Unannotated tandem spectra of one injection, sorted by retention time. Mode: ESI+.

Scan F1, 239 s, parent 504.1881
174.052  0.039, 177.009  0.034, 177.041  0.039, 182.092  0.042, 187.107  0.034, 193.044  0.034, 203.178  0.061, 216.062  0.042, 219.148  0.042, 244.059  0.065, 258.078  0.146, 271.048  0.036, 272.048  0.035, 274.068  0.046, 284.054  0.049, 286.072  0.391, 287.076  0.056, 303.043  0.067, 327.108  0.041, 342.133  1.000, 343.137  0.174, 370.110  0.087, 373.046  0.072, 458.065  0.053, 501.314  0.037, 502.111  0.152, 502.193  0.035, 504.187  0.255

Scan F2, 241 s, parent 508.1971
81.034  0.031, 97.029  0.046, 105.033  1.000, 106.037  0.120, 109.028  0.073, 121.064  0.497, 122.062  0.141, 123.042  0.035, 127.038  0.069, 134.062  0.030, 138.092  0.551, 139.096  0.096, 189.055  0.039, 228.105  0.044, 231.067  0.066, 249.076  0.180, 262.144  0.046, 283.094  0.262, 284.100  0.031, 368.148  0.033, 371.115  0.155, 490.184  0.043, 508.196  0.248

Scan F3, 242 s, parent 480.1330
172.075  0.100, 175.039  0.032, 202.087  0.146, 239.091  0.030, 244.134  0.140, 245.137  0.032, 272.129  1.000, 273.133  0.172, 304.099  0.085, 480.132  0.129

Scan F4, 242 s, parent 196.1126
83.050  0.119, 93.070  0.029, 95.083  0.072, 115.051  0.072, 119.088  0.070, 135.017  0.077, 137.121  0.061, 138.096  0.070, 151.039  0.074, 154.030  0.067, 162.028  0.072, 170.096  0.056, 178.086  0.056, 180.082  0.259, 181.085  0.144, 182.092  0.072, 183.029  0.025, 183.069  0.135, 184.052  0.077, 196.110  1.000

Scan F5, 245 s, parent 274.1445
144.080  0.059, 172.074  0.080, 176.066  0.050, 196.115  0.043, 202.084  0.053, 209.084  0.057, 212.077  0.039, 224.104  0.135, 225.114  0.039, 226.087  0.460, 227.086  0.063, 229.050  0.048, 256.134  1.000, 257.139  0.203, 274.145  0.110

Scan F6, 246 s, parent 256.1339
85.057  0.077, 111.080  0.081, 121.031  0.056, 147.081  0.061, 158.062  0.054, 159.043  0.053, 165.051  0.073, 165.079  0.051, 169.082  0.053, 170.061  0.061, 175.047  0.065, 180.079  0.045, 182.099  0.056, 198.045  0.046, 202.090  0.046, 205.046  0.043, 211.148  0.059, 215.058  0.045, 226.088  0.297, 227.095  0.045, 228.065  0.080, 229.046  0.050, 237.151  0.045, 240.186  0.046, 241.065  0.061, 241.108  0.056, 243.056  0.081, 256.135  1.000

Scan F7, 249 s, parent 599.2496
95.012  0.048, 121.065  0.063, 129.067  0.046, 143.084  0.053, 161.062  0.121, 165.089  0.049, 175.073  0.042, 180.092  0.045, 183.079  0.045, 195.079  0.066, 196.113  0.049, 197.134  0.046, 207.065  0.053, 213.091  0.056, 215.070  0.051, 219.115  0.055, 273.063  0.088, 281.156  0.047, 288.081  0.069, 310.069  1.000, 311.071  0.144, 312.124  0.082, 314.121  0.081, 328.079  0.047, 393.202  0.077, 409.203  0.064, 597.369  0.053, 599.251  0.118

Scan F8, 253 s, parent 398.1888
119.087  0.029, 132.043  0.048, 146.070  0.039, 158.027  0.043, 169.083  0.027, 174.059  0.039, 176.111  0.027, 195.072  0.038, 199.081  0.031, 199.151  0.029, 203.072  0.042, 208.111  0.041, 209.030  0.029, 211.083  0.027, 234.110  0.095, 235.115  0.035, 247.110  0.028, 271.119  0.034, 288.122  0.033, 298.107  0.034, 326.108  0.057, 376.182  0.039, 383.681  0.027, 384.189  0.036, 389.181  0.102, 389.691  0.064, 390.180  0.035, 398.188  1.000

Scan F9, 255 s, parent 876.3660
105.034  0.230, 121.100  0.034, 127.039  0.038, 224.108  1.000, 225.112  0.134, 242.082  0.337, 242.119  0.458, 243.120  0.062, 290.138  0.037, 475.235  0.047, 515.217  0.032, 634.203  0.033

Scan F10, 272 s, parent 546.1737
267.064  0.324, 268.068  0.044, 285.073  0.053, 302.101  1.000, 303.105  0.138

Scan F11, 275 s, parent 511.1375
123.044  0.043, 135.081  0.106, 165.053  0.068, 245.086  0.032, 256.133  0.255, 267.064  1.000, 268.066  0.145, 285.074  0.130, 427.217  0.076, 427.723  0.036, 509.240  0.040, 511.133  0.069

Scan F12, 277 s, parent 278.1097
113.060  0.265, 121.028  0.221, 133.029  0.034, 148.039  0.042, 166.050  1.000, 167.053  0.122, 278.108  0.163

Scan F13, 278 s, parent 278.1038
113.060  0.216, 121.028  0.144, 166.050  1.000, 167.053  0.092, 278.105  0.135

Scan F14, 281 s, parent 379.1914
95.010  0.103, 159.009  1.000, 160.011  0.037, 161.006  0.031, 379.193  0.105

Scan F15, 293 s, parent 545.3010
130.066  0.125, 134.058  0.118, 142.064  0.380, 144.082  0.139, 147.078  0.118, 156.079  0.098, 181.088  0.277, 187.035  0.120, 189.058  0.120, 196.111  0.108, 197.125  0.105, 198.127  0.795, 212.108  0.161, 226.124  0.248, 242.117  0.149, 259.169  0.126, 260.128  0.524, 261.126  0.146, 269.174  0.111, 286.181  0.187, 300.155  0.128, 302.057  0.208, 302.109  0.107, 324.085  0.169, 528.170  0.144, 529.180  0.164, 543.217  0.120, 545.302  1.000

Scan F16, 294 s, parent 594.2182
134.058  0.059, 142.064  0.033, 152.070  0.033, 212.107  0.037, 226.086  1.000, 227.090  0.136, 244.095  0.056, 274.075  0.031, 328.156  0.215, 329.154  0.040, 346.173  0.046, 384.146  0.032, 546.191  0.043, 594.215  0.054

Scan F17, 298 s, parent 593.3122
134.058  0.146, 142.065  0.347, 152.068  0.146, 156.085  0.166, 167.073  0.121, 175.086  0.107, 177.088  0.137, 198.127  0.907, 207.061  0.115, 212.102  0.218, 226.122  0.176, 251.201  0.109, 268.173  0.606, 272.092  0.388, 273.098  0.166, 286.077  0.129, 286.180  0.317, 287.072  0.113, 309.133  0.117, 318.167  0.131, 320.128  0.125, 324.084  0.182, 361.164  0.139, 383.132  0.172, 590.184  0.178, 591.174  0.129, 591.278  0.125, 593.315  1.000

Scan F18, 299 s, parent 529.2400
120.044  0.305, 121.047  0.027, 145.065  0.044, 159.080  0.041, 161.059  0.150, 167.073  0.068, 169.101  0.039, 171.080  0.031, 175.079  0.030, 204.103  0.154, 205.049  0.029, 205.106  0.041, 214.125  0.041, 272.091  0.027, 302.175  0.027, 367.192  0.038, 369.147  0.040, 369.201  0.072, 395.184  0.034, 409.201  0.029, 411.220  0.047, 427.172  0.050, 431.205  0.029, 437.196  0.038, 455.207  0.042, 473.222  0.032, 527.225  0.055, 529.241  1.000

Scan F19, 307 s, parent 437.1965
95.047  0.383, 119.088  0.220, 135.114  0.244, 155.083  0.241, 159.120  0.264, 169.105  0.271, 194.097  0.332, 197.086  0.247, 199.147  0.217, 209.138  0.220, 229.087  0.247, 229.117  0.319, 235.107  0.254, 235.149  0.298, 245.086  0.234, 249.114  0.254, 256.062  0.241, 263.111  0.224, 289.157  0.356, 295.170  0.244, 313.179  0.471, 332.152  0.217, 359.171  0.332, 363.195  0.475, 391.193  0.471, 419.208  0.230, 435.210  0.230, 437.200  1.000

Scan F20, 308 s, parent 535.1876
121.104  0.065, 133.102  0.079, 134.062  0.161, 143.087  0.076, 180.080  0.080, 181.100  0.061, 189.057  0.075, 203.070  0.058, 218.118  0.111, 272.056  0.062, 273.062  0.055, 288.089  0.108, 302.180  0.067, 395.268  0.085, 402.096  0.055, 413.271  0.189, 414.269  0.060, 416.112  0.112, 417.081  0.066, 417.123  0.142, 429.125  0.055, 433.114  0.089, 445.121  0.062, 495.210  0.071, 519.204  0.059, 532.170  0.069, 533.171  0.106, 535.188  1.000

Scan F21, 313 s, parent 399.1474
121.053  0.031, 122.060  0.049, 132.045  0.044, 145.065  0.073, 149.051  0.036, 150.055  1.000, 151.058  0.155, 159.083  0.038, 161.097  0.052, 166.046  0.031, 167.059  0.258, 168.066  0.640, 169.067  0.060, 187.074  0.214, 188.081  0.032, 216.098  0.038, 229.085  0.035, 232.096  0.109, 234.115  0.419, 235.117  0.038, 301.074  0.034, 373.091  0.171, 388.116  0.031, 399.148  0.991

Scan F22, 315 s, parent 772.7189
205.048  0.042, 257.118  0.036, 258.076  0.136, 261.114  0.058, 269.067  0.068, 286.074  0.043, 287.078  0.098, 288.079  0.032, 302.102  1.000, 303.106  0.195, 304.109  0.036, 325.032  0.033, 340.049  0.054, 358.060  0.041, 376.070  0.050, 394.084  0.041, 469.221  0.234, 470.225  0.067, 641.147  0.256, 642.148  0.088, 659.165  0.035

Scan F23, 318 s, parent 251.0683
134.060  0.023, 251.068  1.000

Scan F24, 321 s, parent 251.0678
120.044  0.006, 134.059  0.011, 152.070  0.007, 251.068  1.000

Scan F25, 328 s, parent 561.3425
181.096  0.088, 187.149  0.088, 193.122  0.079, 196.113  0.093, 213.164  0.160, 227.179  0.162, 228.183  0.088, 229.089  0.096, 284.160  0.107, 285.172  0.104, 302.179  0.087, 315.053  0.098, 329.137  0.147, 330.142  0.191, 367.262  0.141, 385.279  0.116, 386.275  0.128, 403.285  1.000, 404.289  0.174, 411.257  0.102, 441.266  0.103, 447.287  0.090, 465.297  0.171, 483.310  0.323, 484.316  0.143, 525.322  0.097, 543.333  0.160, 559.206  0.086

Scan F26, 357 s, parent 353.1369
120.043  0.072, 125.101  0.021, 133.101  0.024, 161.097  0.022, 204.100  0.022, 233.079  0.049, 265.099  0.021, 266.104  0.027, 268.060  0.032, 269.060  0.023, 279.112  0.029, 280.058  0.033, 282.045  0.050, 286.073  0.041, 293.129  0.029, 306.075  0.103, 307.078  0.049, 320.094  0.021, 321.106  0.022, 324.088  0.023, 326.067  0.020, 326.102  0.020, 333.067  0.023, 336.125  0.377, 337.124  0.080, 349.058  0.032, 351.156  0.148, 353.141  1.000

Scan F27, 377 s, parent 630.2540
194.095  0.103, 195.101  0.037, 205.049  0.112, 214.061  0.047, 217.051  0.047, 229.086  0.041, 233.081  0.039, 237.115  0.081, 242.060  0.062, 247.096  0.042, 252.139  0.886, 253.142  0.217, 257.081  0.688, 258.090  0.055, 259.096  0.332, 275.091  0.575, 276.096  0.064, 331.048  0.039, 349.061  0.054, 359.149  0.287, 377.162  0.064, 396.139  0.040, 399.142  1.000, 400.144  0.221, 401.149  0.041, 405.139  0.048, 433.115  0.033, 518.190  0.047

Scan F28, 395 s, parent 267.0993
113.058  0.034, 115.064  0.029, 134.061  0.092, 135.064  0.069, 136.068  0.041, 142.063  0.018, 151.061  0.019, 154.065  0.029, 155.072  0.020, 167.075  0.030, 168.082  0.072, 169.089  0.031, 180.084  0.032, 181.089  0.063, 183.103  0.056, 184.112  0.136, 194.098  0.057, 195.101  0.035, 196.112  0.059, 208.114  0.018, 212.106  0.034, 218.101  0.014, 220.111  0.033, 234.127  0.043, 235.138  0.023, 248.141  0.025, 250.159  0.193, 267.100  1.000

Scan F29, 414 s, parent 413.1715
136.075  0.068, 145.065  0.059, 146.060  0.051, 149.048  0.033, 161.096  0.065, 164.071  1.000, 165.073  0.099, 166.049  0.045, 172.075  0.030, 181.074  0.195, 182.080  0.475, 183.086  0.041, 187.075  0.047, 197.087  0.032, 232.096  0.049, 245.082  0.046, 248.129  0.426, 249.133  0.062, 313.143  0.085, 314.147  0.030, 411.148  0.041, 411.217  0.041, 413.173  0.492

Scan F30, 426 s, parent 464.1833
131.051  0.033, 176.071  0.031, 222.090  0.161, 265.084  1.000, 266.088  0.160, 464.184  0.828

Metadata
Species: Citrus sinensis
Instrument: maXis 4G
Preparation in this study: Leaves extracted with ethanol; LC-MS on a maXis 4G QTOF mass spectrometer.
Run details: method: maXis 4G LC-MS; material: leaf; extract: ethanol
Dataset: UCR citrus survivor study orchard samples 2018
